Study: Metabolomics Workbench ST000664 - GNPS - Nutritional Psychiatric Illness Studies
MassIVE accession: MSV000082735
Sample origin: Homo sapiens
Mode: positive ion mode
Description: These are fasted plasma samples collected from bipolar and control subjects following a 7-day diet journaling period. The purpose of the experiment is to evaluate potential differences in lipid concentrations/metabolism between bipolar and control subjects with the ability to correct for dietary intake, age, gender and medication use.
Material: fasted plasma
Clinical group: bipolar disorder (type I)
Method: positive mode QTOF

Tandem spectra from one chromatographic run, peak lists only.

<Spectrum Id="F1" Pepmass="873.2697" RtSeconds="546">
<peak_mz>59.0627 184.0732 195.0346 647.5623 813.5514 815.6782 815.7159 873.2660</peak_mz>
<rel>73 54 13 6 10 6 9 999</rel>
</Spectrum>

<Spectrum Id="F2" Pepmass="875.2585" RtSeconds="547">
<peak_mz>59.0630 60.0652 184.0721 195.0405 253.0918 575.5005 577.4758 577.5216 601.5212 621.0456 647.5552 647.5659 680.9963 681.0123 815.5372 817.7039 857.7050 875.2661</peak_mz>
<rel>81 9 18 17 10 7 10 17 8 12 14 10 15 6 9 7 7 999</rel>
</Spectrum>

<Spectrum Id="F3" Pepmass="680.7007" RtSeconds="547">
<peak_mz>59.0624 147.1177 161.1295 175.1472 243.2064 259.2471 295.2640 313.2852 327.0745 365.3200 367.3370 369.3530 381.3055 383.3311 385.3521 427.0192 439.2024 495.2604 551.3271 565.5025 607.3914 607.4346 621.0414 622.6548 624.3919 644.6482 645.5413 645.5714 662.6525 662.6996 663.4531 663.5381 663.5635 663.5872 678.5176 680.7014</peak_mz>
<rel>128 6 9 12 7 6 9 10 8 9 24 196 6 20 9 17 42 103 125 19 137 19 23 42 6 7 41 86 44 7 464 5 5 11 17 999</rel>
</Spectrum>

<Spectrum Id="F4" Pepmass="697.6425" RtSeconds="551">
<peak_mz>59.0631 294.2100 311.2265 340.2797 342.3042 369.3556 370.3479 382.3024 399.3277 400.3268 424.3560 442.7569 503.2938 580.5524 582.5370 582.5574 652.6404 679.6141 679.6772 697.6328</peak_mz>
<rel>125 25 6 27 7 70 62 58 37 15 8 8 8 80 127 27 28 19 134 999</rel>
</Spectrum>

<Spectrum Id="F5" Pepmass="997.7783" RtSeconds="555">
<peak_mz>59.0634 165.0925 289.2919 427.3503 429.3723 430.3794 445.3679 446.3770 488.4320 503.4197 504.4286 939.7255 997.7782</peak_mz>
<rel>15 9 9 10 823 211 312 22 104 25 40 12 999</rel>
</Spectrum>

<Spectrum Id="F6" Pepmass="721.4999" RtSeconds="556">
<peak_mz>59.0630 149.1320 161.1237 195.0363 369.3461 370.3414 370.3617 451.2178 451.2313 580.5316 686.6193 721.4974</peak_mz>
<rel>72 15 47 40 125 24 39 39 26 165 43 999</rel>
</Spectrum>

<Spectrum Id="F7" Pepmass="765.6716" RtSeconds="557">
<peak_mz>107.9674 343.2516 344.2672 580.5386 660.6707 680.6185 680.6863 682.6277 683.6331 703.6078 765.6747</peak_mz>
<rel>23 19 31 42 14 999 20 23 37 142 122</rel>
</Spectrum>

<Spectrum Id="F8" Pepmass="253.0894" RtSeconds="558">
<peak_mz>59.0632 88.9368 114.9521 116.9684 134.9784 152.9888 195.0360 253.0882</peak_mz>
<rel>472 26 29 771 65 31 999 125</rel>
</Spectrum>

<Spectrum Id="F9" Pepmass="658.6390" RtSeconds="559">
<peak_mz>360.3508 640.6249 658.6435</peak_mz>
<rel>170 999 137</rel>
</Spectrum>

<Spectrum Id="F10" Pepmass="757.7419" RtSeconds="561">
<peak_mz>55.0562 83.0862 100.1134 184.0691 184.0807 195.0412 337.2410 338.2463 355.2596 356.2435 416.3281 675.5917 675.6539 696.5791 697.5859 740.5751 755.2650 757.7406</peak_mz>
<rel>20 18 360 31 16 9 83 102 56 12 9 606 11 64 374 12 12 999</rel>
</Spectrum>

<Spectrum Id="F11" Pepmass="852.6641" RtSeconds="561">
<peak_mz>116.9690 134.9783 184.0723 195.0369 217.0186 563.5145 658.6512 682.6046 682.6314 748.4965 756.6057 767.6202 793.6102 835.6510</peak_mz>
<rel>47 17 52 999 28 11 147 11 18 12 12 25 16 24</rel>
</Spectrum>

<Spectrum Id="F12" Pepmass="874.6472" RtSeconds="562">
<peak_mz>59.0626 184.0766 195.0351 217.0178 561.4818 563.4810 575.4707 575.5070 589.4894 599.4971 601.4945 601.5184 615.5017 680.5197 680.6194 696.5921 756.6154 815.5533 816.6660 857.7274 874.6546</peak_mz>
<rel>15 10 33 417 12 12 12 34 28 12 12 30 14 25 999 13 17 24 15 45 872</rel>
</Spectrum>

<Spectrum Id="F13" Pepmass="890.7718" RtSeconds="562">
<peak_mz>243.2124 261.2215 263.2358 313.2716 317.2499 573.4874 575.5034 576.4702 576.5090 577.5179 589.4858 590.4902 591.4910 592.5011 593.5058 595.5150 599.5026 601.5198 603.5215 603.5662 605.5562 615.4866 616.4991 617.5062 618.5045 680.6254 696.5958 805.5511 837.7254 852.9548 855.7424 872.7744 873.7062 873.7494 890.7728</peak_mz>
<rel>13 54 15 11 10 179 74 10 46 243 14 52 80 56 67 11 198 92 38 11 14 20 62 72 14 16 12 16 67 10 867 29 14 78 999</rel>
</Spectrum>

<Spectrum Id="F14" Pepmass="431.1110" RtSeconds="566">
<peak_mz>116.9678 134.9790 152.9901 195.0369 237.0832 431.1125</peak_mz>
<rel>174 38 33 713 999 120</rel>
</Spectrum>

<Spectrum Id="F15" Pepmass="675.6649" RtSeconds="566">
<peak_mz>360.3509 640.6269 658.6395 675.6622</peak_mz>
<rel>170 999 20 83</rel>
</Spectrum>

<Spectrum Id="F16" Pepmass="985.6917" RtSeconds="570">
<peak_mz>59.0630 387.2925 389.0652 429.3682 429.3839 445.3562 445.3816 674.5259 791.5405 900.6642 925.4891 925.6200 968.7576 985.7008</peak_mz>
<rel>26 7 5 13 16 6 10 21 23 11 8 6 6 999</rel>
</Spectrum>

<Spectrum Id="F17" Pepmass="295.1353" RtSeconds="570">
<peak_mz>59.0630 114.9546 116.9682 134.9787 152.9892 195.0366 237.0843 295.1377</peak_mz>
<rel>13 19 556 54 28 953 999 35</rel>
</Spectrum>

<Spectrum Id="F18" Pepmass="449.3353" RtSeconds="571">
<peak_mz>59.0624 116.9719 195.0398 196.0361 197.0373 255.1048 431.0111 449.3399</peak_mz>
<rel>999 84 245 18 126 62 108 639</rel>
</Spectrum>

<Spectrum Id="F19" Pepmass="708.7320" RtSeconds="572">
<peak_mz>59.0622 149.1296 295.2250 367.3389 369.3513 370.3613 371.3669 411.3565 648.5723 673.5740 673.5972 690.5651 708.7340</peak_mz>
<rel>130 9 18 47 129 20 45 31 39 7 50 7 999</rel>
</Spectrum>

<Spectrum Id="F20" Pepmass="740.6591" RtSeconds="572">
<peak_mz>59.0628 155.1398 165.1659 183.1776 266.2572 367.3337 369.3598 439.3675 440.3852 441.3824 465.3942 466.3755 466.3920 466.4131 467.4045 467.4304 468.4047 469.4188 469.4515 493.4293 494.4265 495.4347 496.4534 521.4742 522.4584 523.4608 550.4906 551.4879 551.5181 579.5254 722.7169 723.4323 723.6544 738.3183 740.6631</peak_mz>
<rel>29 11 5 17 9 5 18 78 93 112 47 7 53 21 140 15 51 36 12 18 66 92 33 25 64 102 79 91 8 48 27 29 15 26 999</rel>
</Spectrum>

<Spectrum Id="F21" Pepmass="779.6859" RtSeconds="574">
<peak_mz>59.0630 221.0483 222.0510 473.3306 474.3294 489.3178 491.3442 492.3458 719.5971 720.5287 726.5207 726.6141 743.6365 744.6223 762.6313 777.1896 779.6840</peak_mz>
<rel>125 16 9 17 23 5 5 7 7 6 25 12 7 111 23 5 999</rel>
</Spectrum>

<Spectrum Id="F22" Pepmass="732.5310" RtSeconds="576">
<peak_mz>107.9678 184.0755 185.0878 329.2436 341.3128 369.3478 397.3652 647.5590 650.5656 663.6303 670.5252 715.5867 732.5400</peak_mz>
<rel>16 27 10 14 21 11 25 999 44 55 22 26 817</rel>
</Spectrum>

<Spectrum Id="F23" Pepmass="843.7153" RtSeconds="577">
<peak_mz>59.0637 184.0716 217.0216 218.0237 426.3213 441.3268 520.4363 522.5186 522.5425 523.4808 524.4805 545.4490 546.4523 547.4598 548.4443 548.4702 550.4800 552.4995 572.4682 573.4855 598.4819 599.5214 600.4899 601.5303 647.5533 648.5710 649.5325 649.5745 782.5964 783.5859 785.5865 826.6864 826.7191 826.7491 826.7847 843.7102</peak_mz>
<rel>33 20 12 7 11 9 7 13 8 21 16 18 13 24 9 20 9 21 13 20 14 14 11 31 7 7 8 37 8 46 27 38 11 27 25 999</rel>
</Spectrum>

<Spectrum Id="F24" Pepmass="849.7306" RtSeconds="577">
<peak_mz>59.0632 103.0903 168.9998 506.3619 549.4829 565.4929 569.4500 575.4894 576.5035 648.5585 704.6381 745.5252 745.5476 764.5147 789.4417 789.6201 790.5867 831.7842 832.6861 832.7533 846.9847 847.0586 849.7372</peak_mz>
<rel>30 10 6 22 34 12 23 17 41 6 39 135 13 20 51 14 31 7 28 7 28 14 999</rel>
</Spectrum>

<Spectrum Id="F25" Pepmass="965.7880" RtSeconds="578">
<peak_mz>59.0644 165.0932 167.0752 195.0371 417.3747 427.3481 429.3737 430.3841 445.3677 446.3792 488.4108 503.4223 504.4179 504.4378 623.5073 623.5197 770.6027 770.6268 770.6439 771.6201 771.6516 795.6415 905.5917 965.7836</peak_mz>
<rel>15 28 13 26 21 11 948 51 303 27 24 34 14 20 16 10 11 16 21 45 47 44 15 999</rel>
</Spectrum>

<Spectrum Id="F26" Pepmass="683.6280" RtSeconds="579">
<peak_mz>57.0725 59.0628 123.1165 133.1055 135.1189 137.1272 147.1180 149.1389 161.1330 162.1342 175.1480 176.1525 179.1814 219.2173 229.1972 234.2274 243.2090 244.2157 247.2383 248.2447 258.2312 280.2379 297.2415 298.2420 313.2847 367.3339 368.3456 369.3516 370.3546 371.3616 607.5762 648.6111 665.6252 665.6565 666.5851 683.6227</peak_mz>
<rel>12 232 15 13 11 10 26 9 21 22 16 16 16 16 11 18 22 9 14 11 16 11 104 49 19 17 14 569 773 11 22 11 97 13 130 999</rel>
</Spectrum>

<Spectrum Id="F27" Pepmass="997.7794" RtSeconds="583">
<peak_mz>139.0741 165.0920 167.0708 193.0870 195.0339 205.1190 249.1520 289.2887 307.3027 385.3466 403.3496 417.3755 427.3578 428.3579 429.3713 430.3830 443.9460 445.3678 446.3748 485.4110 503.4217 821.6500 877.5732 877.7063 877.7339 895.7637 915.6952 915.7224 921.7034 921.7397 937.6458 939.7276 997.7826</peak_mz>
<rel>13 12 30 11 29 13 10 28 42 17 31 41 80 21 172 18 20 999 121 36 174 11 21 12 12 16 32 17 12 33 19 96 759</rel>
</Spectrum>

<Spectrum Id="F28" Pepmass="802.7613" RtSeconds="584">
<peak_mz>184.0732 185.0761 236.2425 262.2492 264.2707 299.2469 502.5002 502.5215 503.4086 505.4208 515.4256 520.5053 522.5128 522.5380 529.4152 531.4456 545.4554 546.5268 547.4772 559.4989 563.4851 563.5071 571.4752 575.5038 601.5215 603.5306 717.6287 717.6476 744.5811 767.4667 784.5707 784.7482 785.6365 795.6318 800.1217 802.7656</peak_mz>
<rel>228 41 17 39 176 17 152 34 90 101 46 199 80 58 101 41 47 41 21 18 18 58 24 118 254 19 37 24 34 21 28 999 42 21 21 669</rel>
</Spectrum>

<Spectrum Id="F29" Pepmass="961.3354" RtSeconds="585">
<peak_mz>59.0621 59.0690 431.3080 457.3256 517.3467 573.4844 595.4843 597.4730 597.5145 649.5159 650.5072 695.4017 822.6703 892.6826 925.7823 943.8364 944.7255 961.3390</peak_mz>
<rel>88 36 162 395 160 93 95 235 38 225 20 21 22 116 95 215 120 999</rel>
</Spectrum>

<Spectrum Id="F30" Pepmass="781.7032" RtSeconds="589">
<peak_mz>59.0626 481.4184 598.4888 722.4713 722.5014 746.6196 779.1915 781.6995</peak_mz>
<rel>145 5 14 11 5 19 17 999</rel>
</Spectrum>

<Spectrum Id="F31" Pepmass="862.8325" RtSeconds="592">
<peak_mz>59.0625 195.0396 547.4703 549.4860 549.5180 551.5055 563.4689 565.4855 573.4873 574.5092 575.5045 576.5012 577.5170 578.5318 579.5270 589.4796 591.5048 601.5229 601.6313 603.5339 804.7845 844.8170 845.7224 862.8314</peak_mz>
<rel>16 14 43 83 17 17 54 26 22 13 999 21 87 14 17 56 18 116 11 758 16 11 82 242</rel>
</Spectrum>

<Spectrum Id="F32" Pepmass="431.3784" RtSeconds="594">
<peak_mz>116.9673 134.9801 149.0965 152.9873 164.1154 165.0906 166.0934 167.0685 167.0954 195.0352 206.1248 237.0823 403.3388 431.3788</peak_mz>
<rel>183 39 12 34 15 55 45 18 15 666 19 999 13 474</rel>
</Spectrum>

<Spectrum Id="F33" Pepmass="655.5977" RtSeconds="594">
<peak_mz>59.0627 109.0999 237.0847 269.2096 370.3564 638.3068 638.5517 655.5954</peak_mz>
<rel>277 16 46 25 431 191 57 999</rel>
</Spectrum>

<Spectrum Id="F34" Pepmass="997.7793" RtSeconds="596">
<peak_mz>165.0901 195.0361 196.0382 429.3714 430.3751 445.3659 446.3795 487.4180 939.7215 997.7665</peak_mz>
<rel>15 100 23 999 21 92 12 18 10 333</rel>
</Spectrum>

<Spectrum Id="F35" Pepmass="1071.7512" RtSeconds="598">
<peak_mz>116.9694 195.0364 196.0312 279.0960 824.6551 849.6954 873.6920 877.6979 899.6958 901.7054 1011.5518 1011.7005 1027.5836 1071.7538</peak_mz>
<rel>39 991 10 11 12 52 15 18 32 23 14 11 27 999</rel>
</Spectrum>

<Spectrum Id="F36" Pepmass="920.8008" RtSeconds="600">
<peak_mz>203.1795 263.2368 269.2264 287.2374 313.2535 337.2733 549.4625 573.4842 597.4843 599.5008 601.5176 621.4870 623.5008 625.5147 647.4979 649.5153 885.7281 903.7405 917.7935 917.8369</peak_mz>
<rel>35 23 41 64 18 109 13 110 79 999 45 36 620 131 39 98 39 427 19 12</rel>
</Spectrum>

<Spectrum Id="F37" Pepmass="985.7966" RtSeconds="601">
<peak_mz>59.0632 195.0375 196.0318 549.4896 599.4923 823.6866 824.6866 849.6732 850.7122 876.7472 900.7131 925.5930 925.6839 926.6445 926.6771 930.6701 982.6199 985.7894</peak_mz>
<rel>48 6 5 7 13 7 9 8 8 6 101 7 121 6 29 6 9 999</rel>
</Spectrum>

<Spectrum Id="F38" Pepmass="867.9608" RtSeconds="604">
<peak_mz>184.0766 509.4517 521.4514 523.4634 546.4536 547.4663 549.4688 551.5042 552.4989 563.7841 563.8113 564.8137 565.7913 568.4580 575.4921 577.5189 578.5148 579.5287 580.5313 594.5063 597.4770 602.5302 603.5501 606.5356 611.4744 611.8906 612.9026 749.6273 782.5602 790.5477 807.6713 809.5739 809.5949 850.7397 851.7057 864.9287</peak_mz>
<rel>161 349 283 307 181 223 230 266 661 220 294 539 258 234 247 446 484 999 981 490 315 152 228 533 319 153 319 254 303 304 879 235 653 496 181 227</rel>
</Spectrum>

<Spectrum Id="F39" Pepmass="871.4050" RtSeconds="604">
<peak_mz>121.1021 135.1174 163.1479 239.2371 243.2106 245.2267 261.2216 262.2249 263.2367 264.2401 311.2582 313.2732 317.2475 337.2737 338.2774 548.4745 571.4705 572.4736 573.4853 574.4885 575.5007 576.5042 577.5164 578.5189 597.4855 598.4894 599.5013 600.5045 601.5174 602.5203 626.5186 835.7125 836.7169 853.7256 854.7275 868.9466</peak_mz>
<rel>15 15 14 15 29 16 88 31 51 18 16 35 30 44 20 14 143 156 999 871 721 685 17 17 593 647 435 500 59 71 16 29 113 211 753 44</rel>
</Spectrum>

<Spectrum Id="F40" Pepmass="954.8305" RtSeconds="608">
<peak_mz>100.1118 101.1167 184.0740 337.2776 573.5044 575.4939 597.4863 599.5020 601.5119 759.5991 760.5757 820.7447 847.5671 861.7189 879.7437 896.7493 896.7906 907.6598 937.7056 937.7506 951.7366 952.7406</peak_mz>
<rel>256 52 136 52 68 86 290 389 204 57 790 84 69 69 999 77 108 94 96 70 61 96</rel>
</Spectrum>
